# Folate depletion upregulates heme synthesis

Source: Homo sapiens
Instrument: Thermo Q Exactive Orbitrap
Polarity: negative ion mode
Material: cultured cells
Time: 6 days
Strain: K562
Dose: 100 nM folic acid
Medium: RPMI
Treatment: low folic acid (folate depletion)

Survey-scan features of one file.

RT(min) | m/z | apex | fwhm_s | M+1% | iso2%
9.62 | 258.025 | 3.3e5 | 10 | 11 | -
9.62 | 230.030 | 2.2e5 | 13 | - | -
9.62 | 193.035 | 2.1e5 | 21 | - | -
9.62 | 111.020 | 2.1e5 | 13 | - | -
9.62 | 144.030 | 1.7e5 | 15 | - | -
9.62 | 270.025 | 1.6e5 | 12 | - | -
9.62 | 213.004 | 1.4e5 | 13 | - | -
9.62 | 127.004 | 1.3e5 | 71 | - | -
9.62 | 221.030 | 1.3e5 | 9 | - | -
9.62 | 158.009 | 1.2e5 | 15 | - | -
9.62 | 480.104 | 1.1e5 | 9 | - | -
9.62 | 296.041 | 1.1e5 | 26 | - | -
9.62 | 491.077 | 1.1e5 | 7 | - | -
9.62 | 285.018 | 1.0e5 | 9 | - | -
9.62 | 285.025 | 9.7e4 | 19 | - | -
9.62 | 256.046 | 9.6e4 | 28 | - | -
9.62 | 242.030 | 8.2e4 | 12 | - | -
9.62 | 259.045 | 7.8e4 | 11 | - | -
9.62 | 227.031 | 7.6e4 | 11 | - | -
9.62 | 306.993 | 7.3e4 | 6 | - | -
9.64 | 348.057 | 3.4e5 | 13 | 10 | -
9.64 | 288.036 | 1.6e5 | 29 | - | -
9.64 | 235.045 | 1.0e5 | 11 | - | -
9.66 | 279.036 | 6.4e5 | 15 | - | -
9.66 | 146.039 | 4.9e5 | 11 | - | -
9.66 | 305.052 | 4.4e5 | 25 | - | -
9.66 | 248.058 | 2.2e5 | 5 | - | -
9.66 | 353.073 | 2.2e5 | 13 | 6 | -
9.66 | 347.043 | 1.8e5 | 18 | - | -
9.66 | 489.142 | 1.8e5 | 11 | 26 | -
9.66 | 231.051 | 1.7e5 | 18 | - | -
9.66 | 302.052 | 1.7e5 | 9 | - | -
9.66 | 392.083 | 1.6e5 | 11 | - | -
9.66 | 170.009 | 1.2e5 | 41 | - | -
9.66 | 521.132 | 1.2e5 | 10 | 45 | -
9.66 | 372.057 | 1.1e5 | 24 | - | -
9.66 | 796.230 | 9.9e4 | 9 | - | -
9.66 | 497.094 | 9.1e4 | 8 | - | -
9.66 | 423.029 | 8.8e4 | 13 | - | -
9.66 | 227.020 | 8.8e4 | 5 | - | -
